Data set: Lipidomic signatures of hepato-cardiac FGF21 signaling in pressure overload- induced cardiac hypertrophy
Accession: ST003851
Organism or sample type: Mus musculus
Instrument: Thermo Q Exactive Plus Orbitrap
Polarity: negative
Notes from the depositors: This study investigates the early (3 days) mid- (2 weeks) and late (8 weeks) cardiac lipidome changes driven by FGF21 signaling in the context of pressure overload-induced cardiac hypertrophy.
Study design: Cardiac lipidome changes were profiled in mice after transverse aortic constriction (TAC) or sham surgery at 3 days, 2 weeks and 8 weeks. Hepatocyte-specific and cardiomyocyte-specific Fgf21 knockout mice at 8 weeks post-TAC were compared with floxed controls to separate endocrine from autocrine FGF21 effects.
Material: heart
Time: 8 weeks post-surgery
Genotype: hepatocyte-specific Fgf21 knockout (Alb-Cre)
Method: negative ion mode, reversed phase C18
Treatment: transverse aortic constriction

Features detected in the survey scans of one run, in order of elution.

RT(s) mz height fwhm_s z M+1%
560 172.889 7.2e4 18 - -
560 180.972 7.2e4 13 - -
561 868.609 2.2e5 10 - -
561 844.596 1.2e5 22 - -
561 227.907 1.2e5 8 - -
561 226.909 8.2e4 7 - -
561 342.856 1.1e5 13 - -
561 283.001 7.7e4 22 - -
561 156.065 7.0e4 45 - -
561 183.855 6.0e4 12 - -
562 834.603 1.2e5 12 - -
562 791.591 7.6e4 10 - -
562 497.025 7.0e4 58 - -
562 218.129 6.3e4 21 - -
563 216.879 1.7e5 22 - -
563 233.930 7.0e4 17 - -
564 1029.539 6.5e4 7 1 65
564 176.071 6.4e4 29 - -
565 161.888 6.4e4 24 - -
565 712.530 2.0e5 12 1 46
565 221.129 1.3e5 56 - -
565 164.888 1.1e5 18 - -
566 469.030 7.6e4 58 - -
567 815.630 3.4e5 14 1 58
567 178.857 3.1e5 5 - -
567 210.847 1.2e5 7 - -
567 212.997 6.7e4 10 - -
568 918.421 1.3e5 7 - -
568 367.004 6.7e4 7 - -
569 765.586 3.7e5 24 - -
569 920.421 1.7e5 9 - -
569 917.421 1.0e5 6 - -
569 413.026 6.6e4 21 - -
569 1045.861 6.4e4 23 - -
569 609.038 5.9e4 8 - -
570 838.597 3.6e5 15 - -
570 919.423 1.3e5 6 - -
570 651.048 6.1e4 16 - -
570 549.038 6.1e4 7 - -
572 179.859 2.3e5 11 - -
572 474.286 9.4e4 16 - -
572 267.010 8.6e4 10 - -
572 577.032 6.3e4 21 - -
572 924.476 3.7e5 19 - -
572 747.617 1.1e5 15 - -
572 481.332 9.4e4 6 - -
572 593.043 7.6e4 14 - -
573 178.858 3.2e5 7 - -
573 842.533 2.6e5 14 1 51
573 1028.870 2.4e5 18 1 40
573 211.849 1.1e5 17 - -
573 1494.127 8.1e4 9 - -
573 779.558 7.9e4 8 - -
573 569.024 6.6e4 59 - -
573 477.038 6.4e4 16 - -
573 389.006 6.0e4 30 - -
574 839.600 1.6e5 16 - -
574 214.851 1.5e5 19 - -
574 327.233 1.0e5 6 - -
574 551.034 7.0e4 46 - -
574 619.041 6.8e4 10 - -
574 701.045 6.5e4 12 - -
574 395.035 6.3e4 8 - -
575 922.476 4.0e5 12 - -
575 729.616 3.8e5 17 - -
575 581.527 3.2e5 28 1 48
575 150.888 1.2e5 35 - -
575 850.469 1.0e5 7 - -
575 901.489 8.4e4 8 - -
575 481.013 8.2e4 19 - -
575 775.256 8.1e4 7 - -
575 381.020 8.0e4 19 - -
575 317.006 6.7e4 14 - -
576 615.522 1.1e5 8 - -
576 766.589 1.0e5 16 - -
576 773.840 8.9e4 5 - -
576 221.118 6.4e4 35 - -
576 1027.867 3.4e5 16 - -
576 1326.072 1.6e5 5 1 92
576 1142.847 1.5e5 41 1 52
576 925.478 1.3e5 20 - -
576 309.175 1.1e5 18 - -
576 701.584 1.0e5 7 - -
576 159.978 1.0e5 65 - -
576 743.595 6.8e4 7 - -
576 571.041 6.5e4 16 - -
577 158.892 2.5e5 5 - -
577 208.848 1.1e5 18 - -
577 725.402 9.7e4 9 - -
577 313.165 7.4e4 14 - -
577 327.181 7.1e4 17 - -
577 1007.898 7.0e4 17 - -
577 445.032 6.7e4 49 - -
577 595.023 6.6e4 43 - -
578 746.615 4.2e5 17 - -
578 725.642 2.8e5 20 1 62
578 550.521 2.4e5 8 1 33
578 586.497 1.4e5 10 1 39
578 399.010 9.0e4 9 - -
578 181.086 6.7e4 4 - -
578 159.974 2.9e5 88 - -
578 182.860 2.2e5 18 - -
578 210.848 2.2e5 7 - -
578 176.858 2.1e5 16 - -
578 209.849 2.0e5 18 - -
578 206.850 1.9e5 18 - -
578 730.619 1.8e5 19 1 38
578 900.486 1.5e5 9 - -
578 650.447 1.1e5 9 - -
578 211.846 8.4e4 13 - -
578 481.333 6.9e4 8 - -
578 545.026 6.7e4 56 - -
578 212.845 6.3e4 15 - -
578 730.403 6.0e4 6 - -
579 174.860 3.8e5 17 - -
579 212.849 3.0e5 17 - -
579 904.481 1.9e5 7 1 59
579 1141.844 1.6e5 44 - -
579 180.855 1.3e5 19 - -
579 161.912 1.1e5 54 - -
579 214.846 1.1e5 7 - -
579 709.647 8.1e4 26 1 61
579 722.402 7.8e4 7 - -
579 507.028 7.0e4 15 - -
579 495.029 6.4e4 6 - -
579 615.046 6.4e4 53 - -
579 892.609 6.0e4 23 - -
580 177.859 3.8e5 18 - -
580 182.855 1.9e5 10 - -
580 156.980 1.3e5 23 - -
580 184.858 9.4e4 17 - -
580 727.404 8.1e4 9 - -
580 509.024 7.3e4 12 - -
580 253.119 7.2e4 82 - -
580 940.465 7.2e4 9 - -
580 182.986 6.2e4 74 - -
580 463.023 5.9e4 15 - -
581 728.402 1.4e5 12 - -
581 325.181 1.3e5 61 - -
581 179.856 1.2e5 13 - -
581 726.402 9.7e4 9 - -
581 181.856 7.6e4 20 - -
581 561.037 6.5e4 18 - -
582 584.527 1.1e5 8 - -
582 1044.857 8.1e4 15 - -
582 625.050 6.9e4 30 - -
583 953.486 1.2e5 8 1 71
583 307.002 7.3e4 56 - -
583 609.038 7.0e4 8 - -
583 551.034 6.6e4 61 - -
585 628.553 7.1e4 9 - -
586 212.997 7.9e4 42 - -
587 330.858 2.1e5 11 - -
588 391.003 6.0e4 69 - -
589 879.597 1.4e5 29 - -
589 855.596 7.5e4 31 - -
590 1235.801 1.2e5 9 1 71
590 244.829 6.2e4 40 - -
590 184.863 6.1e4 19 - -
590 206.972 6.0e4 37 - -
592 259.901 7.2e4 44 - -
592 177.908 6.0e4 18 - -
593 243.906 2.0e5 37 - -
593 301.866 7.2e4 42 - -
594 804.577 1.4e5 14 - -
594 218.877 1.2e5 96 - -
594 219.875 8.9e4 18 - -
595 894.625 3.0e5 13 1 53
595 200.851 1.5e5 35 - -
595 202.856 1.0e5 40 - -
595 675.517 1.0e5 10 - -
595 241.825 8.0e4 44 - -
595 349.817 7.7e4 35 - -
596 850.562 8.8e4 32 - -
596 341.885 8.1e4 24 - -
596 247.892 7.9e4 21 - -
596 182.918 6.4e4 23 - -
597 674.514 2.8e5 10 - -
597 216.853 1.7e5 39 - -
597 227.907 1.7e5 25 - -
597 376.836 9.6e4 21 - -
597 359.846 9.2e4 38 - -
597 240.911 8.7e4 39 - -
598 302.865 8.4e4 43 - -
598 762.546 6.9e4 11 - -
599 190.858 7.3e4 30 - -
599 217.878 2.5e5 32 - -
599 338.858 2.2e5 41 - -
599 183.916 1.9e5 35 - -
599 171.884 1.5e5 23 - -
599 226.909 8.0e4 34 - -
599 230.988 6.1e4 22 - -
600 245.824 4.2e5 41 - -
600 906.625 3.5e5 13 1 46
600 752.562 2.7e5 11 1 47
600 298.867 8.7e4 35 - -
600 243.953 8.5e4 42 - -
600 925.492 8.3e4 11 1 55
600 826.578 7.3e4 8 - -
600 236.842 6.4e4 17 - -
